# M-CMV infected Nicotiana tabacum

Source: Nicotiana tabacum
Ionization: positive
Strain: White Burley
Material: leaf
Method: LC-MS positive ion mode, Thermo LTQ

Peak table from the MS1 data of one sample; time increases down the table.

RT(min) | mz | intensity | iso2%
6.09 | 929.8 | 3.3e4 | -
6.09 | 982.1 | 3.2e4 | -
6.09 | 703.7 | 2.6e4 | -
6.09 | 836.7 | 2.6e4 | -
6.09 | 820.7 | 2.5e4 | -
6.09 | 860.3 | 2.4e4 | -
6.09 | 766.3 | 2.3e4 | -
6.09 | 367.5 | 2.2e4 | -
6.09 | 639.6 | 2.2e4 | -
6.09 | 884.9 | 2.1e4 | -
6.09 | 863.7 | 2.0e4 | -
6.09 | 713.9 | 2.0e4 | -
6.09 | 687.8 | 2.0e4 | -
6.09 | 894.3 | 1.9e4 | -
6.09 | 627.8 | 1.9e4 | -
6.09 | 855.5 | 1.9e4 | -
6.09 | 892.5 | 1.7e4 | -
6.09 | 683.5 | 1.6e4 | -
6.09 | 698.6 | 1.5e4 | -
6.09 | 865.9 | 1.4e4 | -
6.09 | 717.5 | 1.3e4 | -
6.09 | 889.5 | 6.9e4 | -
6.09 | 649.8 | 6.7e4 | -
6.09 | 705.5 | 6.6e4 | -
6.09 | 966.9 | 4.8e4 | -
6.09 | 928.0 | 3.8e4 | -
6.09 | 936.8 | 3.1e4 | -
6.09 | 908.9 | 3.0e4 | -
6.09 | 613.7 | 2.6e4 | -
6.09 | 860.7 | 2.6e4 | -
6.09 | 682.7 | 2.2e4 | -
6.09 | 763.9 | 1.6e4 | -
6.09 | 646.7 | 1.6e4 | -
6.09 | 633.8 | 1.6e4 | -
6.09 | 716.1 | 1.5e4 | -
6.09 | 833.9 | 1.4e4 | -
6.09 | 972.8 | 1.4e4 | -
6.09 | 971.7 | 1.4e4 | -
6.10 | 960.0 | 2.2e4 | -
6.10 | 694.8 | 1.7e4 | -
6.11 | 825.7 | 5.3e4 | -
6.11 | 800.5 | 5.0e4 | -
6.11 | 440.4 | 2.6e4 | -
6.11 | 946.4 | 1.5e4 | -
6.11 | 691.2 | 1.3e4 | -
6.12 | 903.7 | 6.1e4 | -
6.12 | 454.1 | 4.8e4 | -
6.12 | 621.6 | 1.4e4 | -
6.12 | 459.3 | 1.4e4 | -
6.12 | 866.7 | 1.3e4 | -
6.12 | 873.3 | 1.3e4 | -
6.12 | 826.3 | 5.5e4 | -
6.12 | 689.1 | 5.4e4 | -
6.12 | 426.1 | 2.7e4 | -
6.12 | 695.6 | 2.5e4 | -
6.12 | 416.4 | 1.9e4 | -
6.12 | 557.2 | 1.7e4 | -
6.12 | 433.6 | 1.5e4 | -
6.13 | 688.4 | 2.6e4 | -
6.13 | 999.1 | 2.0e4 | -
6.14 | 907.9 | 5.4e4 | -
6.14 | 980.1 | 3.3e4 | -
6.14 | 848.7 | 2.8e4 | -
6.14 | 890.6 | 2.5e4 | -
6.14 | 627.7 | 2.1e4 | -
6.14 | 999.7 | 1.8e4 | -
6.15 | 95.6 | 6.4e4 | -
6.15 | 613.4 | 6.3e4 | -
6.15 | 961.5 | 3.1e4 | -
6.15 | 900.7 | 1.6e4 | -
6.15 | 716.5 | 1.4e4 | -
6.15 | 906.2 | 5.8e4 | -
6.15 | 902.7 | 3.6e4 | -
6.15 | 795.7 | 3.1e4 | -
6.15 | 982.1 | 3.0e4 | -
6.15 | 878.5 | 2.7e4 | -
6.15 | 987.8 | 1.5e4 | -
6.15 | 949.9 | 1.5e4 | -
6.16 | 874.7 | 4.7e4 | -
6.16 | 881.5 | 4.6e4 | -
6.16 | 628.5 | 3.9e4 | -
6.16 | 669.4 | 3.2e4 | -
6.16 | 852.8 | 3.0e4 | -
6.16 | 910.7 | 2.9e4 | -
6.16 | 303.6 | 2.3e4 | -
6.16 | 849.8 | 2.2e4 | -
6.16 | 568.6 | 2.1e4 | -
6.16 | 924.7 | 2.1e4 | -
6.16 | 964.4 | 1.5e4 | -
6.16 | 985.4 | 1.4e4 | -
6.16 | 923.6 | 1.3e4 | -
6.17 | 706.2 | 5.2e4 | 25
6.17 | 822.7 | 5.1e4 | -
6.17 | 960.6 | 3.6e4 | -
6.17 | 860.7 | 2.2e4 | -
6.17 | 614.8 | 1.9e4 | -
6.17 | 854.4 | 4.2e4 | -
6.17 | 981.2 | 3.5e4 | -
6.17 | 908.7 | 3.5e4 | -
6.17 | 705.1 | 2.5e4 | -
6.17 | 730.4 | 2.2e4 | -
6.17 | 673.6 | 1.4e4 | -
6.18 | 886.6 | 5.4e4 | -
6.18 | 705.7 | 4.3e4 | -
6.18 | 898.7 | 2.6e4 | -
6.18 | 828.6 | 1.8e4 | -
6.18 | 793.6 | 1.8e4 | -
6.19 | 887.6 | 6.5e4 | -
6.19 | 962.5 | 5.1e4 | -
6.19 | 668.3 | 4.9e4 | -
6.19 | 811.8 | 2.0e4 | -
6.19 | 641.6 | 1.9e4 | -
6.19 | 941.7 | 1.9e4 | -
6.19 | 893.6 | 1.6e4 | -
6.19 | 688.7 | 1.5e4 | -
6.19 | 917.5 | 1.4e4 | -
6.20 | 885.7 | 4.4e4 | -
6.20 | 639.7 | 2.6e4 | -
6.20 | 823.7 | 2.4e4 | -
6.20 | 984.3 | 2.4e4 | -
6.20 | 920.6 | 1.8e4 | -
6.20 | 798.1 | 5.5e4 | -
6.20 | 824.7 | 2.3e4 | -
6.20 | 86.3 | 2.0e4 | -
6.20 | 896.7 | 1.5e4 | -
6.20 | 731.6 | 1.5e4 | -
6.20 | 388.3 | 1.4e4 | -
6.20 | 820.7 | 1.4e4 | -
6.20 | 955.4 | 1.3e4 | -
6.21 | 788.5 | 7.4e4 | -
6.21 | 830.8 | 4.1e4 | -
6.21 | 905.8 | 3.9e4 | -
6.21 | 855.8 | 3.5e4 | -
6.21 | 799.5 | 3.3e4 | -
6.21 | 938.5 | 2.9e4 | -
6.21 | 666.6 | 1.5e4 | -
6.21 | 866.5 | 1.4e4 | -
6.22 | 789.7 | 6.5e4 | -
6.22 | 875.7 | 3.9e4 | -
6.22 | 878.0 | 2.7e4 | -
6.22 | 192.9 | 2.2e4 | -
6.22 | 704.6 | 2.2e4 | -
6.22 | 462.1 | 1.5e4 | -
6.22 | 703.6 | 1.4e4 | -
6.23 | 767.7 | 3.9e4 | -
6.23 | 862.6 | 3.4e4 | -
6.23 | 594.2 | 3.2e4 | -
6.23 | 671.5 | 2.9e4 | -
6.23 | 766.7 | 2.4e4 | -
6.23 | 637.6 | 1.7e4 | -
6.23 | 918.4 | 1.7e4 | -
6.23 | 729.7 | 1.5e4 | -
6.23 | 725.8 | 1.4e4 | -
6.23 | 778.3 | 1.4e4 | -
6.23 | 922.2 | 1.3e4 | -
6.23 | 987.0 | 1.3e4 | -
6.23 | 873.7 | 1.3e4 | -
6.23 | 747.8 | 1.3e4 | -
6.23 | 957.5 | 1.3e4 | -
6.23 | 903.7 | 6.4e4 | -
6.23 | 742.5 | 3.3e4 | -
6.23 | 776.5 | 2.7e4 | -
6.23 | 842.7 | 2.6e4 | -
6.23 | 925.8 | 2.5e4 | -
6.23 | 707.0 | 2.5e4 | -
6.23 | 797.7 | 2.1e4 | -
6.23 | 882.8 | 2.1e4 | -
6.23 | 935.9 | 2.0e4 | -
6.23 | 224.1 | 1.7e4 | -
6.24 | 829.8 | 6.2e4 | -
6.24 | 681.1 | 3.7e4 | -
6.24 | 841.7 | 2.9e4 | -
6.24 | 831.9 | 2.4e4 | -
6.24 | 670.8 | 2.3e4 | -
6.24 | 845.6 | 2.2e4 | -
6.24 | 536.2 | 1.5e4 | -
6.24 | 949.2 | 1.5e4 | -
6.24 | 920.9 | 1.3e4 | -
6.25 | 699.8 | 7.4e4 | -
6.25 | 705.4 | 3.0e4 | -
6.25 | 812.7 | 2.7e4 | -
6.25 | 773.7 | 2.5e4 | -
6.25 | 368.6 | 2.5e4 | -
6.25 | 680.3 | 2.4e4 | -
6.25 | 844.7 | 2.4e4 | -
6.25 | 774.8 | 2.0e4 | -
6.25 | 899.7 | 1.9e4 | -
6.25 | 663.5 | 1.8e4 | -
6.25 | 956.7 | 1.5e4 | -
6.25 | 744.5 | 1.4e4 | -
6.25 | 642.4 | 1.4e4 | -
6.26 | 854.8 | 6.0e4 | -
6.26 | 764.5 | 4.4e4 | -
6.26 | 794.6 | 3.1e4 | -
6.26 | 861.7 | 2.6e4 | -
6.26 | 654.2 | 2.5e4 | -
6.26 | 196.1 | 2.5e4 | -
6.26 | 640.6 | 2.4e4 | -
6.26 | 937.7 | 2.1e4 | -
6.26 | 684.3 | 2.1e4 | -
